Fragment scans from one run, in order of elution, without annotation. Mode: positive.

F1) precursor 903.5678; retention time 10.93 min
20-100%	531.2407 / 591.2555 / 592.2637
0-20%	167.0549 / 476.2361 / 532.2425 / 559.2242 / 581.2366 / 582.2498 / 593.2589 / 608.2512 / 883.5337 / 901.5502 / 903.5681

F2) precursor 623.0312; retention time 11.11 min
20-100%	393.9702 / 415.9699 / 475.9897 / 477.9895 / 540.0066 / 558.0076 / 623.0286
0-20%	247.9940 / 289.9495 / 290.0048 / 331.0000 / 331.9523 / 455.9949 / 457.9814

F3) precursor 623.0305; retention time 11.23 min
20-100%	395.9671 / 477.9886 / 540.0103 / 558.0126 / 623.0300
0-20%	289.9423 / 292.9186 / 331.9464 / 349.9698 / 393.9696 / 413.9807 / 457.9830 / 475.9854 / 541.0029

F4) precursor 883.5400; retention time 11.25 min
20-100%	250.1595 / 515.2387 / 533.2355 / 547.2339 / 575.2612 / 591.2769 / 592.2819 / 593.2767 / 605.2412 / 606.2368 / 811.5630 / 827.5394 / 828.5490 / 883.5517

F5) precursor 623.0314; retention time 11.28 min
20-100%	331.9507 / 475.9907 / 477.9843 / 539.9966 / 558.0118 / 623.0356
0-20%	125.9876 / 188.0038 / 190.0167 / 253.2130 / 289.9420 / 393.9619 / 415.9749 / 541.0113

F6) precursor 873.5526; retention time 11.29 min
20-100%	535.2283 / 594.2441 / 595.2516 / 596.2557 / 873.5515
0-20%	536.2372 / 597.2543 / 871.5771

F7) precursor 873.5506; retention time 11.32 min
20-100%	535.2333 / 595.2512 / 596.2592 / 873.5533
0-20%	536.2343 / 537.2271 / 594.2512 / 597.2496

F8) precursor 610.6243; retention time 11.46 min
20-100%	282.2772 / 299.3045 / 309.3238 / 310.3090 / 327.3405
0-20%	281.2941 / 283.2827 / 300.3072 / 311.3164 / 328.3398 / 565.5665 / 566.5689

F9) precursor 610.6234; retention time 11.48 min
20-100%	281.2883 / 282.2764 / 283.2805 / 299.3074 / 309.3245 / 310.3093 / 311.3114 / 327.3340
0-20%	300.3077 / 328.3418 / 329.3401 / 565.5679 / 566.5701

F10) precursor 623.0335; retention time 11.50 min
20-100%	331.9500 / 455.9854 / 477.9855 / 540.0040 / 558.0179 / 623.0349
0-20%	289.9388 / 351.9467 / 353.9645 / 373.9496 / 393.9666 / 413.9891 / 415.9867 / 541.0001

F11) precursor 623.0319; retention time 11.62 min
20-100%	351.9521 / 393.9655 / 455.9881 / 475.9808 / 477.9845 / 539.9966 / 541.0132 / 558.0129 / 623.0352
0-20%	268.9206 / 290.9195 / 291.9330 / 352.9433 / 415.9602

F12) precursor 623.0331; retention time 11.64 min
20-100%	413.9791 / 415.9687 / 455.9827 / 475.9890 / 477.9901 / 540.0067 / 558.0150 / 623.0276
0-20%	125.9849 / 245.9312 / 331.9601 / 353.9473 / 393.9699 / 394.9692

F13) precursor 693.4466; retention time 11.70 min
20-100%	120.9633 / 573.4913 / 574.4882 / 575.4990 / 595.4702 / 597.4853 / 693.4451
0-20%	109.0973 / 113.1283 / 135.1138 / 137.1248 / 239.2325 / 297.2730 / 596.4612

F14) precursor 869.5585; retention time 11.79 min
20-100%	533.2524 / 592.2692 / 593.2778 / 594.2790 / 869.5649
0-20%	147.1099 / 220.1637 / 306.2743 / 480.4402 / 534.2466 / 595.2702 / 849.5508 / 856.5140 / 866.7265

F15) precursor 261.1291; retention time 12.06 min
20-100%	261.1293
0-20%	162.1289 / 184.0962 / 185.1008 / 203.1372 / 210.8786 / 221.1371 / 246.9052 / 259.1094

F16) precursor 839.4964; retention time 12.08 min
20-100%	583.2513 / 839.4982
0-20%	95.0815 / 217.0979 / 270.9834 / 299.0516 / 301.0606 / 301.2050 / 313.2684 / 532.3708 / 584.2589 / 585.2493 / 613.4789 / 615.4822

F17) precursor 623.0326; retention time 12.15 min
20-100%	393.9719 / 475.9937 / 477.9899 / 540.0063 / 558.0154 / 623.0339
0-20%	289.9441 / 331.9565 / 351.9598 / 413.9771 / 415.9731 / 455.9871 / 457.9885 / 541.0087

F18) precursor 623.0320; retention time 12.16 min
20-100%	393.9695 / 475.9934 / 477.9880 / 540.0054 / 558.0159 / 623.0328
0-20%	289.9421 / 331.9521 / 351.9579 / 413.9749 / 415.9709 / 455.9871 / 478.9891 / 541.0076

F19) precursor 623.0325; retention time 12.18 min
20-100%	393.9708 / 455.9868 / 475.9933 / 477.9881 / 540.0055 / 558.0165 / 623.0311
0-20%	289.9434 / 331.9523 / 351.9605 / 413.9765 / 415.9718 / 457.9836 / 541.0089

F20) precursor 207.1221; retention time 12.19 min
20-100%	124.0845 / 148.0854 / 165.1110
0-20%	107.0583 / 108.0427 / 125.0901 / 137.1040 / 139.1022 / 146.0646 / 149.0879 / 166.0836 / 166.1105 / 187.0663 / 194.1288

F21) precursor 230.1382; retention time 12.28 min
20-100%	107.0552 / 148.0851 / 149.0718 / 149.0836 / 189.1097 / 230.1367
0-20%	108.0540 / 124.0821 / 131.0575 / 141.0990 / 150.0747 / 172.0848 / 187.0987 / 190.1090

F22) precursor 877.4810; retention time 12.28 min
20-100%	283.0185 / 286.9902 / 877.4816
0-20%	287.9954 / 304.9985 / 437.2016 / 459.1879 / 573.4905 / 621.2359

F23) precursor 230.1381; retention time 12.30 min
20-100%	124.0837 / 148.0837 / 189.1129 / 230.1369
0-20%	107.0546 / 121.0692 / 139.0901 / 149.0800 / 150.0861 / 170.0705 / 172.0842 / 181.0922 / 190.1080 / 198.0807

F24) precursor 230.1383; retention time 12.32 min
20-100%	124.0828 / 148.0841 / 230.1377
0-20%	107.0558 / 108.0632 / 149.0808 / 150.0754 / 172.0844 / 173.0846 / 189.1112 / 190.1084 / 213.1113

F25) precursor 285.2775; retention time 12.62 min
20-100%	226.8910
0-20%	130.8880 / 157.9925 / 159.9626 / 172.8584 / 189.8688 / 194.9407 / 197.8974 / 206.8859 / 208.8650 / 215.8935 / 219.8751 / 224.9014 / 225.8938

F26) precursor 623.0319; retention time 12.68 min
20-100%	393.9696 / 475.9925 / 477.9890 / 540.0051 / 558.0156 / 623.0322
0-20%	289.9412 / 331.9521 / 351.9596 / 413.9755 / 415.9715 / 455.9864 / 457.9828 / 541.0083

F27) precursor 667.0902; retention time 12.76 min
20-100%	622.0281
0-20%	477.9807 / 540.0042 / 623.0331

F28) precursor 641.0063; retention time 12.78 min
20-100%	602.0219 / 640.9984
0-20%	343.7925 / 386.8669 / 455.9820 / 504.1824 / 519.0012 / 537.8729 / 541.9774 / 582.0099 / 603.0312 / 622.0187 / 622.0583 / 637.1373

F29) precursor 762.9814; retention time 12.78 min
20-100%	602.0247 / 622.0332 / 677.9650 / 695.9721 / 696.9782 / 721.9582 / 739.9725
0-20%	146.0815 / 355.0679 / 393.9708 / 540.0352 / 675.9462 / 711.9727 / 722.9568

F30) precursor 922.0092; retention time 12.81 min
20-100%	922.0138
0-20%	126.9777 / 140.0631 / 278.8979 / 297.0439 / 301.1354 / 521.5667 / 622.0262 / 662.9066 / 678.0002 / 682.4798 / 683.1340 / 695.9342 / 801.8790

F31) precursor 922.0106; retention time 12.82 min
20-100%	622.0280 / 922.0062
0-20%	109.0622 / 160.9742 / 267.1066 / 301.1385 / 352.8977 / 686.6014 / 717.0601 / 739.9695 / 740.0289 / 789.9969 / 803.5836 / 881.5156

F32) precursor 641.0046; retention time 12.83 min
20-100%	251.1236 / 413.8417 / 455.9857 / 477.9991 / 481.8260 / 492.9967 / 553.9346 / 562.2773 / 602.0253 / 622.0235 / 641.0086
0-20%	208.0162 / 433.8330 / 555.7368

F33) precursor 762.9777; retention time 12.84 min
20-100%	540.0099 / 602.0258 / 622.0303 / 677.9661 / 695.9743 / 721.9528 / 739.9689
0-20%	477.9820 / 676.9540 / 693.9757 / 696.9909 / 705.9714 / 711.9744 / 740.9608

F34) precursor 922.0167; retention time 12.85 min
20-100%	622.0292 / 922.0171
0-20%	295.0948 / 342.1566 / 367.9518 / 505.4472 / 623.8837 / 693.7224 / 705.9946 / 725.9399 / 729.9349 / 794.9497 / 806.0242 / 866.6806

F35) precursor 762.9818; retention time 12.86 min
20-100%	540.0011 / 602.0297 / 603.0184 / 622.0259 / 677.9661 / 678.9704 / 695.9797 / 721.9508 / 739.9630
0-20%	415.9763 / 477.9855 / 623.0309 / 696.9733 / 722.9825

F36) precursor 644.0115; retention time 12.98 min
20-100%	644.0167
0-20%	125.9870 / 223.0984 / 291.9060 / 350.9019 / 371.9747 / 382.8320 / 393.9705 / 412.9627 / 562.9954 / 582.0107 / 602.0211 / 637.9844 / 639.9760

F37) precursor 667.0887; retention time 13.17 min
20-100%	622.0291
0-20%	540.0047 / 623.0357

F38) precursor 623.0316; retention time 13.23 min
20-100%	393.9695 / 455.9881 / 475.9940 / 477.9891 / 540.0067 / 558.0176 / 623.0331
0-20%	289.9422 / 331.9533 / 351.9601 / 413.9769 / 415.9725 / 457.9820 / 541.0084

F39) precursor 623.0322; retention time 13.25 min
20-100%	393.9709 / 455.9865 / 475.9938 / 477.9904 / 540.0074 / 558.0178 / 623.0336
0-20%	289.9419 / 331.9535 / 351.9600 / 413.9763 / 415.9728 / 457.9842 / 541.0099

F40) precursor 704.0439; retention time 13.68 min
20-100%	644.0158 / 645.0115
0-20%	355.0588 / 371.0950 / 374.0960 / 420.9133 / 491.9078 / 497.9969 / 527.9544 / 556.0233 / 602.0252 / 622.0274 / 623.0311 / 628.1523

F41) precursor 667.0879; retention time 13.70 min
20-100%	622.0292 / 623.0344
0-20%	539.9986

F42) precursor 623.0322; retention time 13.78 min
20-100%	393.9691 / 455.9856 / 475.9926 / 477.9887 / 540.0051 / 558.0156 / 623.0312
0-20%	289.9411 / 331.9521 / 351.9586 / 413.9757 / 415.9723 / 457.9802 / 541.0060

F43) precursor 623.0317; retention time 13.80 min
20-100%	393.9695 / 455.9866 / 475.9933 / 477.9888 / 540.0064 / 558.0168 / 623.0320
0-20%	289.9419 / 331.9534 / 351.9601 / 413.9775 / 415.9715 / 457.9841 / 541.0097

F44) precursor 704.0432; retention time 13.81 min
20-100%	602.0121 / 644.0144
0-20%	103.0019 / 176.0235 / 197.1337 / 208.0847 / 355.0790 / 356.9913 / 359.0101 / 371.0969 / 405.0409 / 612.8285 / 622.0270 / 645.0004

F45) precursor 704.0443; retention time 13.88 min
20-100%	644.0137 / 645.0305
0-20%	102.9652 / 316.0084 / 335.1599 / 335.2095 / 365.1115 / 510.9044 / 553.9968 / 602.0305 / 603.0313 / 622.0268 / 623.0378 / 685.9922

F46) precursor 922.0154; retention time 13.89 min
20-100%	922.0175
0-20%	132.9940 / 185.0499 / 232.0977 / 301.1383 / 302.8406 / 360.0316 / 569.9177 / 622.0247 / 622.0598 / 644.0664 / 656.9532 / 677.9785 / 789.9937

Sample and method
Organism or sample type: Atta texana
Instrument: maXis
Extract: dichloromethane-methanol (2:1)
Method: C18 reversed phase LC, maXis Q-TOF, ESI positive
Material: fungus garden
Setting: fungus garden layer A
Title: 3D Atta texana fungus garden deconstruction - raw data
